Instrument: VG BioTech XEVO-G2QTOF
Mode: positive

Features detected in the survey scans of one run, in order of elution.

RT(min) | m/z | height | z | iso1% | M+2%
3.76 | 207.137 | 4.8e2 | - | - | -
3.76 | 741.232 | 4.9e2 | - | - | -
3.76 | 112.017 | 4.0e2 | - | - | -
3.76 | 596.176 | 2.7e2 | - | - | -
3.76 | 417.077 | 2.7e2 | - | - | -
3.77 | 207.065 | 2.8e2 | - | - | -
3.77 | 361.087 | 5.0e2 | - | - | -
3.77 | 287.055 | 3.3e2 | - | - | -
3.77 | 127.039 | 5.2e2 | - | - | -
3.77 | 340.159 | 6.2e2 | - | - | -
3.78 | 353.169 | 3.3e2 | - | - | -
3.78 | 172.097 | 4.4e2 | - | - | -
3.78 | 164.021 | 3.5e2 | - | - | -
3.78 | 340.166 | 4.3e2 | - | - | -
3.78 | 575.181 | 3.6e2 | - | - | -
3.79 | 199.989 | 2.8e2 | - | - | -
3.79 | 169.978 | 2.9e2 | - | - | -
3.79 | 353.179 | 3.5e2 | - | - | -
3.79 | 172.095 | 4.0e2 | - | - | -
3.79 | 112.018 | 3.5e2 | - | - | -
3.80 | 315.134 | 4.0e2 | - | - | -
3.80 | 128.951 | 3.3e2 | - | - | -
3.81 | 158.002 | 5.1e2 | - | - | -
3.81 | 156.967 | 2.6e2 | - | - | -
3.82 | 113.963 | 2.7e2 | - | - | -
3.83 | 130.966 | 6.2e2 | - | - | -
3.83 | 186.959 | 5.0e2 | - | - | -
3.84 | 799.322 | 3.3e2 | - | - | -
3.84 | 162.094 | 3.2e2 | - | - | -
3.85 | 799.348 | 6.0e2 | - | - | -
3.85 | 369.191 | 5.3e2 | - | - | -
3.85 | 189.128 | 5.2e2 | - | - | -
3.85 | 310.645 | 3.4e2 | - | - | -
3.85 | 151.076 | 6.2e2 | - | - | -
3.85 | 207.065 | 3.5e2 | - | - | -
3.85 | 182.985 | 3.1e2 | - | - | -
3.85 | 315.134 | 2.7e2 | - | - | -
3.85 | 109.064 | 4.7e2 | - | - | -
3.85 | 432.261 | 3.2e2 | - | - | -
3.85 | 425.157 | 5.8e2 | 1 | 24 | -
3.86 | 318.137 | 3.0e2 | - | - | -
3.86 | 800.347 | 3.4e2 | - | - | -
3.86 | 310.140 | 5.3e2 | - | - | -
3.86 | 369.186 | 4.1e2 | - | - | -
3.86 | 141.959 | 3.9e2 | - | - | -
3.87 | 112.019 | 3.8e2 | - | - | -
3.88 | 199.987 | 3.1e2 | - | - | -
3.88 | 207.138 | 5.1e2 | - | - | -
3.89 | 199.986 | 3.8e2 | - | - | -
3.89 | 182.985 | 3.4e2 | - | - | -
3.91 | 235.181 | 2.6e2 | - | - | -
3.91 | 741.221 | 4.6e2 | - | - | -
3.93 | 128.949 | 3.3e2 | - | - | -
3.93 | 112.018 | 3.8e2 | - | - | -
3.94 | 159.966 | 3.0e2 | - | - | -
3.94 | 130.966 | 5.5e2 | - | - | -
3.94 | 141.959 | 3.9e2 | - | - | -
3.95 | 113.963 | 3.7e2 | - | - | -
3.95 | 154.989 | 4.1e2 | - | - | -
3.95 | 581.183 | 4.3e2 | - | - | -
3.95 | 199.989 | 3.2e2 | - | - | -
3.95 | 182.979 | 2.9e2 | - | - | -
3.97 | 158.002 | 5.5e2 | - | - | -
3.97 | 617.122 | 4.9e2 | 1 | 26 | -
3.97 | 130.969 | 3.7e2 | - | - | -
3.98 | 632.085 | 3.3e2 | - | - | -
3.98 | 287.056 | 3.1e2 | - | - | -
3.98 | 171.994 | 3.7e2 | - | - | -
3.99 | 435.118 | 2.9e2 | - | - | -
3.99 | 167.108 | 4.5e2 | - | - | -
3.99 | 208.137 | 3.5e2 | - | - | -
3.99 | 581.184 | 3.6e2 | - | - | -
3.99 | 151.076 | 3.0e2 | - | - | -
3.99 | 144.068 | 2.8e2 | - | - | -
3.99 | 199.985 | 2.8e2 | - | - | -
3.99 | 177.047 | 3.3e2 | - | - | -
4.00 | 238.072 | 4.0e2 | - | - | -
4.00 | 223.131 | 3.4e2 | - | - | -
4.00 | 130.064 | 5.9e2 | - | - | -
4.00 | 183.137 | 5.6e2 | - | - | -
4.00 | 147.117 | 5.1e2 | - | - | -
4.00 | 166.130 | 2.7e2 | - | - | -
4.01 | 206.048 | 5.4e2 | - | - | -
4.01 | 149.099 | 4.2e2 | - | - | -
4.01 | 107.086 | 2.7e2 | - | - | -
4.01 | 404.224 | 3.1e2 | - | - | -
4.01 | 400.122 | 4.7e2 | - | - | -
4.01 | 149.096 | 5.0e2 | - | - | -
4.01 | 161.080 | 4.7e2 | - | - | -
4.01 | 158.002 | 4.1e2 | - | - | -
4.01 | 151.076 | 3.1e2 | - | - | -
4.02 | 223.133 | 5.0e2 | - | - | -
4.02 | 183.139 | 4.0e2 | - | - | -
4.02 | 239.061 | 2.8e2 | - | - | -
4.03 | 141.959 | 4.0e2 | - | - | -
4.03 | 433.127 | 2.9e2 | - | - | -
4.03 | 182.986 | 3.2e2 | - | - | -
4.04 | 609.178 | 2.7e2 | - | - | -
4.04 | 433.107 | 4.0e2 | - | - | -
4.06 | 160.075 | 5.5e2 | - | - | -
